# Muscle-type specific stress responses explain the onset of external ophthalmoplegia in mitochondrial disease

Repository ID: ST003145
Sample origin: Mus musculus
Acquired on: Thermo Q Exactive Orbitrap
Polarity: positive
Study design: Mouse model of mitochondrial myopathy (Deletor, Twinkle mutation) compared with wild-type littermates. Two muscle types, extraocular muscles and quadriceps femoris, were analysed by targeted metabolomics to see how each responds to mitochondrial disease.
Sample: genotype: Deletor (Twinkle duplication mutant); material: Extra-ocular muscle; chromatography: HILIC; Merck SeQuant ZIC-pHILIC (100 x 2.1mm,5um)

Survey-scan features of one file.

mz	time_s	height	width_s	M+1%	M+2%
197.154	710	8.9e4	14	-	-
231.026	711	1.1e6	15	7	-
579.073	711	9.3e5	13	23	-
192.032	711	2.3e5	39	-	-
256.175	711	9.3e4	33	-	-
338.076	712	6.4e5	11	-	-
137.042	712	4.7e5	9	-	-
387.010	712	4.0e5	18	-	-
139.050	712	1.4e5	18	-	-
504.124	712	9.7e4	9	-	-
274.201	712	8.9e4	15	-	-
142.026	713	2.1e6	5	-	-
232.129	713	1.8e6	12	13	-
76.039	713	1.1e6	9	-	-
58.065	713	5.7e5	26	-	-
288.253	713	1.2e5	22	-	-
218.139	713	1.0e5	46	-	-
143.107	713	9.6e4	42	-	-
139.018	714	9.2e5	75	-	-
247.129	714	3.5e5	9	-	-
198.076	714	1.3e5	13	-	-
260.135	716	2.4e5	13	-	-
215.103	716	2.0e5	11	-	-
244.191	716	1.0e5	41	-	-
170.118	716	9.1e4	47	-	-
371.036	717	1.6e6	23	-	-
490.073	717	1.6e6	11	14	5
719.082	717	1.8e5	11	-	-
239.139	718	1.1e6	77	-	-
324.059	718	1.1e6	11	9	-
172.072	718	1.3e5	16	-	-
283.045	718	1.2e5	11	-	-
158.209	718	9.8e4	14	-	-
315.158	718	9.4e4	15	-	-
213.016	719	5.2e5	14	-	-
256.048	719	2.1e5	13	-	-
158.165	719	2.1e5	18	-	-
158.163	719	2.1e5	11	-	-
158.142	719	1.2e5	11	-	-
399.144	720	8.5e5	25	18	-
365.105	720	3.3e5	14	-	-
158.174	720	1.2e5	13	-	-
278.125	720	1.2e5	16	-	-
347.229	720	1.1e5	13	-	-
512.055	720	9.4e4	8	-	-
158.133	720	8.9e4	19	-	-
59.061	721	1.9e6	12	-	-
158.161	721	6.2e5	25	-	-
180.087	721	3.3e5	11	-	-
158.145	721	3.1e5	5	-	-
205.082	721	1.4e5	12	-	-
381.079	721	9.1e4	14	-	-
58.065	723	7.1e5	27	-	-
158.147	723	5.5e5	16	-	-
609.084	723	4.8e5	12	23	-
160.161	723	3.8e5	26	-	-
257.153	723	2.9e5	19	-	-
290.146	723	2.1e5	8	-	-
304.162	723	1.7e5	12	-	-
116.011	723	1.6e5	23	-	-
384.150	723	1.6e5	11	-	-
118.082	723	1.2e5	32	-	-
631.065	723	1.0e5	13	-	-
124.041	723	9.5e4	46	-	-
219.098	724	5.6e5	11	-	-
164.008	724	4.0e5	16	-	-
140.143	724	3.0e5	30	-	-
253.008	724	3.0e5	18	-	-
357.056	724	2.5e5	8	-	-
284.197	724	2.4e5	49	-	-
64.016	725	6.3e5	9	-	-
162.087	725	1.3e5	11	-	-
118.091	725	1.1e5	46	-	-
402.056	726	3.2e5	13	-	-
159.151	726	3.2e5	23	-	-
145.050	726	2.7e5	7	-	-
276.155	726	2.5e5	13	-	-
262.151	726	1.6e5	12	-	-
298.993	726	1.2e5	19	-	-
118.090	726	1.2e5	23	-	-
250.051	726	1.1e5	15	-	-
205.035	726	9.2e4	18	-	-
631.149	726	9.0e4	11	-	-
216.087	727	5.4e5	12	13	-
207.005	727	5.3e5	16	-	-
109.028	727	5.0e5	13	-	-
289.162	727	1.2e5	11	-	-
123.117	727	1.0e5	20	-	-
260.053	728	2.9e5	23	-	-
85.065	730	1.0e5	33	-	-
114.066	731	1.9e6	11	-	-
447.067	731	9.6e5	12	15	-
158.148	731	5.2e5	6	-	-
142.948	731	5.0e5	6	-	-
175.083	731	2.8e5	11	-	-
156.138	731	2.1e5	33	-	-
447.031	731	1.4e5	11	-	-
157.011	731	1.4e5	12	-	-
219.134	731	1.1e5	15	-	-
284.053	731	9.9e4	20	-	-
158.168	731	9.8e4	19	-	-
59.061	732	1.6e6	11	-	-
234.153	732	1.5e5	12	-	-
245.031	732	1.0e5	16	-	-
144.102	733	1.8e5	16	-	-
191.066	733	1.5e5	14	-	-
469.050	733	9.2e4	9	-	-
212.091	734	3.6e5	13	-	-
218.984	734	3.4e5	21	-	-
521.067	734	2.6e5	18	20	-
142.948	735	1.6e6	6	-	-
233.150	735	1.4e6	13	-	-
225.016	735	6.1e5	18	6	-
62.982	735	3.7e5	7	-	-
273.037	735	2.6e5	12	-	-
306.095	735	2.2e5	14	-	-
58.022	735	2.2e5	20	-	-
279.067	735	2.0e5	20	-	-
543.049	735	1.6e5	16	-	-
291.047	735	1.1e5	12	-	-
178.993	737	4.1e5	21	-	-
603.153	737	3.9e5	13	25	-
203.007	737	3.3e5	22	-	-
219.005	737	3.1e5	12	-	-
223.075	737	1.9e5	16	-	-
266.042	737	1.9e5	11	-	-
554.078	737	1.5e5	18	-	-
160.097	737	1.4e5	55	-	-
163.060	737	1.3e5	12	-	-
268.103	737	1.3e5	34	-	-
237.016	737	1.3e5	8	-	-
212.106	737	1.1e5	13	-	-
176.962	737	1.1e5	20	-	-
84.081	737	9.8e4	23	-	-
325.113	738	3.4e5	21	-	-
487.166	738	2.7e5	19	-	-
313.029	738	2.0e5	13	-	-
505.176	738	2.0e5	21	21	-
550.234	738	1.6e5	20	-	-
293.084	739	3.6e5	12	9	-
308.074	739	1.1e5	11	-	-
527.158	740	1.7e6	19	19	6
427.095	740	7.9e5	12	16	9
158.149	740	2.2e5	14	-	-
260.011	740	8.9e4	20	-	-
584.089	741	3.9e5	11	17	-
105.042	741	3.6e5	9	-	-
405.009	741	2.5e5	14	-	-
449.077	741	1.8e5	13	-	-
422.036	741	1.2e5	15	-	-
338.902	741	1.1e5	16	-	-
589.044	741	1.0e5	11	-	-
647.116	741	1.0e5	18	-	-
114.066	744	1.7e6	8	-	-
360.884	744	1.1e5	14	-	-
291.130	745	2.9e5	12	-	-
261.121	745	1.5e5	31	-	-
217.950	745	9.0e4	14	-	-
59.061	746	1.4e6	17	-	-
106.972	746	4.3e5	7	-	-
232.140	746	2.9e5	8	-	-
157.074	746	1.9e5	29	-	-
156.070	746	1.1e5	25	-	-
240.925	747	6.4e5	18	-	-
399.144	747	5.4e5	12	23	-
110.071	747	3.8e5	29	-	-
382.866	747	3.4e5	13	-	-
58.065	747	3.3e5	15	-	-
262.151	747	2.3e5	6	-	-
404.847	747	1.0e5	13	-	-
262.907	748	9.3e5	18	-	-
244.896	748	1.4e5	18	-	-
118.083	748	1.2e5	17	-	-
174.149	750	3.6e5	21	-	-
250.051	750	9.3e4	21	-	-
383.116	751	2.8e5	12	-	-
667.228	751	1.2e5	19	-	-
329.155	751	9.1e4	38	-	-
152.057	752	3.5e5	13	-	-
301.071	752	1.1e5	14	-	-
193.095	752	1.0e5	21	-	-
323.011	753	1.3e6	12	-	-
198.097	753	2.3e5	13	-	-
225.035	753	1.9e5	11	-	-
274.014	753	9.8e4	14	-	-
244.079	754	1.6e6	15	10	-
386.047	754	1.4e6	12	12	-
178.059	754	1.2e6	21	-	-
183.975	754	7.5e5	40	-	-
284.889	754	4.5e5	22	-	-
216.067	754	1.8e5	25	-	-
344.993	754	1.5e5	13	-	-
252.993	754	1.1e5	27	-	-
506.006	754	9.4e4	16	-	-
408.029	755	4.3e5	12	-	-
309.017	755	3.2e5	12	-	-
236.073	755	2.0e5	21	-	-
430.011	755	1.2e5	13	-	-
277.103	757	2.4e5	11	-	-
299.085	757	9.8e4	11	-	-
684.255	758	9.1e5	20	-	-
402.978	758	8.1e5	12	9	-
485.064	758	5.2e5	9	18	-
98.984	758	3.0e5	13	-	-
447.039	758	1.9e5	12	-	-
241.082	758	9.9e4	9	-	-
225.016	759	1.6e6	12	8	-
350.156	759	7.9e5	9	19	-
127.039	759	7.7e5	11	9	-
133.080	759	7.0e5	5	-	-
543.049	759	3.1e5	9	-	-
565.031	759	2.6e5	8	-	-
521.067	759	2.3e5	9	-	-
62.981	759	1.8e5	11	-	-
469.020	759	1.7e5	13	-	-
136.048	759	1.6e5	14	-	-
284.053	759	1.6e5	12	-	-
587.109	759	1.2e5	7	-	-
265.008	759	1.1e5	14	-	-
266.042	759	1.1e5	12	-	-
124.938	759	1.1e5	15	-	-
609.091	759	9.3e4	8	-	-
349.062	760	2.0e6	11	13	-
243.026	760	2.0e6	12	6	-
148.060	760	1.7e6	11	5	-
424.959	760	6.8e5	12	10	-
346.027	760	6.8e5	11	-	-
207.005	760	4.2e5	12	-	-
446.942	760	2.4e5	11	-	-
508.942	760	1.8e5	12	-	-
587.012	760	1.8e5	7	-	-
324.045	760	1.6e5	11	-	-
322.125	760	1.1e5	11	-	-
269.077	760	1.0e5	11	-	-
538.167	760	1.0e5	9	-	-
84.044	760	9.0e4	16	-	-
114.066	761	2.1e6	7	-	-
206.941	761	9.3e5	12	-	-
371.044	761	8.3e5	11	15	-
74.071	761	8.1e5	45	-	-
689.211	761	6.6e5	19	36	-
472.965	761	5.9e5	12	-	-
228.923	761	3.8e5	12	-	-
348.965	761	3.8e5	13	-	-
263.087	761	3.5e5	9	-	-
128.948	761	3.1e5	7	-	-
140.068	761	3.1e5	33	-	-
393.026	761	3.1e5	12	-	-
287.087	761	3.1e5	12	14	-
235.081	761	3.1e5	22	-	-
410.965	761	2.9e5	12	-	-
494.947	761	2.5e5	11	-	-
685.259	761	2.4e5	18	-	-
266.962	761	2.0e5	14	-	-
556.948	761	1.6e5	12	-	-
140.011	761	1.2e5	12	-	-
260.053	761	1.1e5	12	-	-
245.077	761	1.1e5	9	-	-
143.154	761	1.0e5	20	-	-
286.990	761	1.0e5	11	-	-
455.026	761	9.6e4	12	-	-
388.983	763	5.2e5	13	-	-
328.152	763	4.0e5	45	-	-
288.944	763	2.1e5	12	-	-
258.933	763	1.6e5	9	-	-
432.947	763	1.5e5	18	-	-
578.929	763	1.4e5	12	-	-
773.192	763	1.3e5	12	-	-
246.933	763	1.1e5	13	-	-
370.946	763	1.1e5	14	-	-
415.007	763	9.8e4	12	-	-
310.925	764	1.3e5	8	-	-
205.118	765	2.4e5	12	-	-
176.165	765	1.7e5	22	-	-
227.100	765	1.3e5	12	-	-
64.014	765	1.1e5	16	-	-
271.064	765	1.1e5	8	-	-
143.118	765	9.2e4	18	-	-
168.937	765	8.9e4	12	-	-
307.083	766	7.6e5	12	24	-
689.063	766	1.2e5	13	-	-
613.159	767	1.6e6	12	27	12
657.123	767	4.0e5	11	36	-
679.105	767	2.9e5	9	-	-
667.083	767	2.9e5	12	20	-
306.871	767	2.7e5	35	-	-
205.957	767	1.3e5	38	-	-
249.082	767	1.0e5	11	-	-
711.045	767	8.9e4	7	-	-
59.061	768	1.4e6	4	-	-
635.141	768	8.5e5	9	25	7
200.041	768	2.4e5	53	-	-
701.085	768	1.5e5	8	-	-
723.067	768	1.1e5	6	-	-
332.894	770	3.9e5	37	-	-
310.913	770	3.8e5	39	-	-
150.091	771	8.2e5	16	-	-
118.091	771	1.2e5	8	-	-
328.853	771	1.0e5	20	-	-
266.897	772	1.7e6	36	-	-
128.948	772	6.5e5	9	-	-
416.877	772	3.1e5	36	-	-
245.949	772	2.0e5	35	-	-
310.887	772	2.0e5	30	-	-
478.877	772	1.4e5	32	-	-
128.937	773	1.4e5	28	-	-
484.276	773	9.4e4	11	-	-
215.125	774	2.7e5	54	-	-
128.914	774	1.6e5	20	-	-
128.940	774	1.2e5	34	-	-
262.015	774	9.5e4	28	-	-
242.642	775	6.3e5	16	25	-
270.894	775	5.3e5	35	-	-
376.858	775	1.8e5	29	-	-
214.180	775	9.7e4	86	-	-
248.912	777	6.3e5	42	-	-
562.859	777	2.4e5	35	-	-
308.886	777	1.8e5	33	-	-
460.840	777	1.8e5	30	-	-
371.035	777	1.1e5	14	-	-
142.086	777	9.0e4	34	-	-
500.859	778	3.3e5	28	-	-
354.876	778	3.0e5	34	-	-
58.065	778	2.7e5	8	-	-
584.841	778	2.5e5	25	-	-
398.840	778	1.8e5	25	-	-
168.953	778	1.7e5	8	-	-
234.929	778	1.5e5	9	-	-
118.089	778	1.0e5	8	-	-
446.846	779	9.2e5	30	-	-
668.823	779	1.5e5	33	-	-
273.167	779	1.5e5	39	-	-
482.822	779	1.2e5	27	-	-
234.905	780	1.5e5	29	-	-
118.082	780	1.3e5	53	-	-
187.000	780	9.5e4	23	-	-
253.962	780	9.1e4	32	-	-
104.008	781	6.6e5	25	-	-
332.868	781	6.2e5	32	-	-
169.949	781	3.9e5	30	-	-
230.964	781	2.5e5	32	-	-
168.940	781	2.3e5	14	-	-
208.982	781	1.7e5	26	-	-
150.128	781	1.3e5	27	-	-
254.932	781	9.6e4	25	-	-
83.060	782	2.1e6	6	-	-
59.061	782	1.6e6	7	-	-
169.980	782	2.7e5	39	-	-
438.859	782	2.6e5	29	-	-
170.950	782	2.5e5	37	-	-
552.810	782	1.7e5	29	-	-
592.828	782	1.7e5	22	-	-
298.922	782	1.5e5	34	-	-
234.930	782	1.4e5	18	-	-
234.908	782	1.3e5	19	-	-
292.876	782	1.3e5	34	-	-
676.810	782	1.2e5	20	-	-
621.856	782	1.1e5	11	-	-
611.868	782	1.0e5	32	-	-
274.898	782	9.3e4	13	-	-
204.123	782	9.0e4	43	-	-
359.922	782	8.9e4	27	-	-
380.874	784	2.1e6	30	-	-
236.922	784	3.3e5	33	-	-
203.956	784	1.9e5	62	-	-
394.895	784	1.8e5	42	-	-
522.841	784	1.7e5	27	-	-
403.886	784	1.3e5	29	-	-
253.932	784	1.2e5	33	-	-
84.964	784	1.1e5	28	-	-
168.941	785	4.1e5	9	-	-
276.914	785	3.4e5	29	-	-
398.885	785	1.3e5	26	-	-
374.857	785	1.1e5	29	-	-
239.089	785	1.0e5	26	-	-
464.883	786	1.8e6	29	7	6
632.847	786	7.8e5	22	-	-
486.839	786	2.6e5	26	-	-
217.107	786	2.1e5	25	-	-
292.908	786	1.9e5	39	-	-
530.828	786	1.6e5	25	-	-
738.810	786	9.4e4	26	-	-
358.918	787	1.8e6	35	-	-
548.865	787	1.5e6	28	10	-
486.865	787	1.2e6	29	-	-
442.901	787	1.2e6	28	8	-
610.865	787	1.0e6	30	-	-
147.998	787	9.5e5	50	-	-
104.008	787	7.2e5	20	-	-
69.045	787	4.3e5	206	-	-
139.123	787	4.3e5	173	-	-
144.982	787	3.5e5	164	-	-
716.829	787	3.3e5	28	-	-
314.903	787	2.8e5	27	-	-
162.929	787	2.4e5	68	-	-
800.810	787	1.7e5	11	-	-
111.092	787	1.6e5	79	-	-
674.837	787	1.1e5	11	-	-
606.823	787	1.0e5	11	-	-
314.920	787	8.9e4	28	-	-
